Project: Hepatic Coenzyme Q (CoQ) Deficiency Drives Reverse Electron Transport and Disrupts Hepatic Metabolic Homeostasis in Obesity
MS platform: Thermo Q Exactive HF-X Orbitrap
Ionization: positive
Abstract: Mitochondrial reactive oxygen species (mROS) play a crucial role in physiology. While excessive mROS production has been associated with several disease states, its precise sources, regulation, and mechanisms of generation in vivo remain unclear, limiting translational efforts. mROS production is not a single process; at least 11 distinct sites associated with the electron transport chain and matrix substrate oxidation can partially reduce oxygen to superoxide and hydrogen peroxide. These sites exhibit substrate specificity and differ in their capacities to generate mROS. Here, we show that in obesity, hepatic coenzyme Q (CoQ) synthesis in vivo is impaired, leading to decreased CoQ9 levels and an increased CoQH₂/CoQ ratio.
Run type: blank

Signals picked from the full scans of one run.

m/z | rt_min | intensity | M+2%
264.042 | 17.19 | 1.2e4 | -
201.056 | 17.19 | 8.6e3 | -
302.103 | 17.22 | 1.3e4 | -
211.181 | 17.22 | 1.2e4 | -
70.066 | 17.22 | 9.8e3 | -
135.081 | 17.24 | 1.5e4 | -
211.170 | 17.24 | 1.1e4 | -
208.991 | 17.26 | 3.9e4 | -
290.906 | 17.29 | 1.3e4 | -
255.232 | 17.29 | 1.1e4 | -
112.076 | 17.29 | 9.0e3 | -
169.086 | 17.29 | 8.9e3 | -
302.196 | 17.31 | 1.4e4 | -
213.153 | 17.31 | 1.3e4 | -
251.162 | 17.31 | 1.2e4 | -
136.076 | 17.31 | 1.2e4 | -
145.097 | 17.31 | 1.2e4 | -
248.095 | 17.31 | 1.1e4 | -
238.167 | 17.31 | 1.0e4 | -
156.102 | 17.33 | 1.4e4 | -
152.107 | 17.33 | 1.2e4 | -
245.046 | 17.33 | 1.2e4 | -
148.097 | 17.33 | 9.7e3 | -
118.066 | 17.35 | 2.5e4 | -
222.074 | 17.35 | 1.7e4 | -
257.960 | 17.35 | 1.4e4 | -
155.107 | 17.35 | 1.4e4 | -
208.181 | 17.35 | 1.2e4 | -
239.071 | 17.35 | 1.2e4 | -
306.161 | 17.35 | 1.2e4 | -
242.175 | 17.35 | 1.2e4 | -
239.216 | 17.35 | 8.7e3 | -
329.005 | 17.38 | 2.6e4 | -
113.071 | 17.38 | 2.3e4 | -
286.968 | 17.38 | 2.0e4 | -
187.058 | 17.38 | 1.4e4 | -
72.045 | 17.38 | 1.3e4 | -
302.869 | 17.38 | 1.3e4 | -
190.958 | 17.38 | 1.2e4 | -
269.211 | 17.38 | 9.0e3 | -
572.236 | 17.40 | 1.5e4 | -
232.062 | 17.40 | 1.4e4 | -
281.173 | 17.40 | 1.3e4 | -
255.075 | 17.40 | 1.3e4 | -
227.089 | 17.40 | 1.0e4 | -
300.885 | 17.40 | 9.9e3 | -
181.084 | 17.42 | 1.3e4 | -
123.081 | 17.45 | 1.4e4 | -
266.173 | 17.45 | 1.4e4 | -
170.129 | 17.45 | 1.2e4 | -
219.018 | 17.45 | 1.0e4 | -
225.110 | 17.47 | 2.6e4 | -
227.176 | 17.47 | 1.3e4 | -
274.911 | 17.47 | 1.3e4 | -
185.118 | 17.47 | 1.3e4 | -
172.147 | 17.47 | 1.2e4 | -
528.199 | 17.47 | 1.1e4 | -
336.153 | 17.47 | 1.1e4 | -
193.144 | 17.49 | 1.9e4 | -
344.114 | 17.49 | 1.5e4 | -
252.144 | 17.49 | 1.2e4 | -
378.961 | 17.49 | 1.2e4 | -
124.097 | 17.49 | 1.2e4 | -
110.072 | 17.49 | 1.2e4 | -
125.096 | 17.49 | 1.1e4 | -
133.134 | 17.49 | 1.1e4 | -
302.206 | 17.51 | 1.7e4 | -
141.091 | 17.51 | 1.6e4 | -
153.091 | 17.51 | 1.4e4 | -
79.055 | 17.51 | 1.2e4 | -
190.954 | 17.51 | 1.2e4 | -
303.929 | 17.51 | 1.1e4 | -
158.097 | 17.51 | 1.1e4 | -
114.069 | 17.54 | 1.9e4 | -
346.132 | 17.54 | 1.4e4 | -
153.101 | 17.54 | 1.4e4 | -
98.061 | 17.54 | 1.3e4 | -
430.887 | 17.54 | 1.1e4 | -
186.113 | 17.54 | 9.2e3 | -
272.186 | 17.56 | 1.2e4 | -
197.079 | 17.56 | 1.2e4 | -
223.097 | 17.58 | 4.2e4 | -
197.154 | 17.58 | 1.3e4 | -
168.102 | 17.58 | 9.8e3 | -
113.060 | 17.60 | 2.5e4 | -
195.100 | 17.60 | 2.1e4 | -
114.114 | 17.60 | 1.8e4 | -
154.005 | 17.60 | 1.4e4 | -
219.037 | 17.60 | 9.2e3 | -
209.115 | 17.63 | 1.7e4 | -
84.045 | 17.63 | 1.4e4 | -
111.117 | 17.65 | 1.6e4 | -
211.170 | 17.65 | 1.5e4 | -
203.053 | 17.65 | 1.5e4 | -
239.071 | 17.65 | 1.2e4 | -
167.049 | 17.65 | 1.0e4 | -
314.147 | 17.67 | 3.7e4 | -
327.008 | 17.67 | 3.5e4 | -
233.175 | 17.67 | 2.0e4 | -
275.928 | 17.67 | 1.7e4 | -
287.222 | 17.67 | 1.6e4 | -
131.071 | 17.67 | 1.3e4 | -
275.258 | 17.67 | 1.3e4 | -
267.172 | 17.67 | 1.3e4 | -
263.101 | 17.67 | 1.2e4 | -
143.082 | 17.67 | 1.1e4 | -
151.087 | 17.67 | 1.1e4 | -
182.118 | 17.70 | 1.6e4 | -
126.092 | 17.70 | 1.6e4 | -
420.332 | 17.72 | 4.4e4 | -
199.170 | 17.72 | 3.4e4 | -
353.267 | 17.72 | 2.4e4 | -
187.004 | 17.72 | 2.0e4 | -
121.029 | 17.72 | 1.7e4 | -
315.253 | 17.72 | 1.7e4 | -
293.209 | 17.72 | 1.6e4 | -
310.132 | 17.72 | 1.3e4 | -
354.890 | 17.72 | 1.2e4 | -
264.254 | 17.72 | 1.2e4 | -
158.081 | 17.72 | 1.1e4 | -
112.051 | 17.72 | 1.1e4 | -
72.045 | 17.72 | 1.1e4 | -
276.196 | 17.74 | 3.9e4 | -
147.931 | 17.74 | 3.8e4 | -
294.923 | 17.74 | 2.3e4 | -
318.976 | 17.74 | 2.3e4 | -
250.178 | 17.74 | 1.8e4 | -
416.374 | 17.74 | 1.5e4 | -
107.086 | 17.74 | 1.3e4 | -
95.061 | 17.74 | 1.2e4 | -
275.932 | 17.74 | 1.1e4 | -
184.133 | 17.74 | 1.1e4 | -
255.232 | 17.74 | 1.1e4 | -
124.076 | 17.74 | 1.0e4 | -
259.061 | 17.76 | 4.2e4 | -
228.196 | 17.76 | 2.5e4 | -
123.117 | 17.76 | 1.6e4 | -
187.058 | 17.76 | 1.3e4 | -
170.081 | 17.76 | 1.2e4 | -
259.191 | 17.79 | 2.0e4 | -
170.154 | 17.79 | 1.5e4 | -
251.047 | 17.79 | 1.4e4 | -
131.118 | 17.79 | 1.4e4 | -
222.074 | 17.79 | 1.4e4 | -
245.045 | 17.79 | 1.3e4 | -
110.072 | 17.79 | 1.3e4 | -
294.228 | 17.79 | 1.2e4 | -
200.201 | 17.79 | 1.2e4 | -
118.123 | 17.79 | 1.2e4 | -
96.045 | 17.79 | 1.1e4 | -
212.165 | 17.79 | 1.1e4 | -
256.264 | 17.79 | 1.0e4 | -
197.154 | 17.79 | 1.0e4 | -
209.139 | 17.79 | 9.5e3 | -
287.092 | 17.81 | 2.6e4 | -
394.956 | 17.81 | 2.5e4 | -
360.324 | 17.81 | 2.0e4 | -
117.091 | 17.81 | 1.7e4 | -
261.149 | 17.81 | 1.7e4 | -
105.034 | 17.81 | 1.6e4 | -
449.338 | 17.81 | 1.5e4 | -
138.092 | 17.81 | 1.3e4 | -
272.186 | 17.81 | 1.2e4 | -
253.239 | 17.81 | 1.2e4 | -
336.153 | 17.81 | 1.2e4 | -
186.113 | 17.81 | 9.5e3 | -
315.087 | 17.83 | 2.6e4 | -
114.069 | 17.83 | 1.7e4 | -
266.173 | 17.83 | 1.6e4 | -
230.054 | 17.83 | 1.6e4 | -
338.870 | 17.83 | 1.5e4 | -
172.133 | 17.83 | 1.5e4 | -
277.201 | 17.83 | 1.5e4 | -
242.106 | 17.83 | 1.4e4 | -
154.086 | 17.83 | 1.2e4 | -
156.981 | 17.83 | 1.0e4 | -
239.082 | 17.83 | 8.7e3 | -
187.999 | 17.85 | 2.7e4 | -
152.127 | 17.85 | 1.8e4 | -
189.998 | 17.85 | 1.6e4 | -
121.085 | 17.85 | 1.4e4 | -
244.191 | 17.85 | 1.1e4 | -
298.930 | 17.85 | 1.1e4 | -
183.150 | 17.85 | 1.1e4 | -
255.157 | 17.88 | 3.0e4 | -
218.937 | 17.88 | 1.7e4 | -
198.185 | 17.88 | 1.4e4 | -
106.066 | 17.88 | 1.4e4 | -
152.107 | 17.88 | 1.4e4 | -
184.170 | 17.88 | 1.2e4 | -
188.958 | 17.90 | 1.4e4 | -
190.958 | 17.90 | 1.3e4 | -
307.028 | 17.90 | 1.3e4 | -
447.347 | 17.90 | 1.1e4 | -
316.188 | 17.92 | 3.6e4 | -
240.918 | 17.92 | 1.6e4 | -
275.095 | 17.92 | 1.5e4 | -
356.881 | 17.92 | 1.2e4 | -
193.131 | 17.92 | 1.2e4 | -
70.066 | 17.92 | 1.0e4 | -
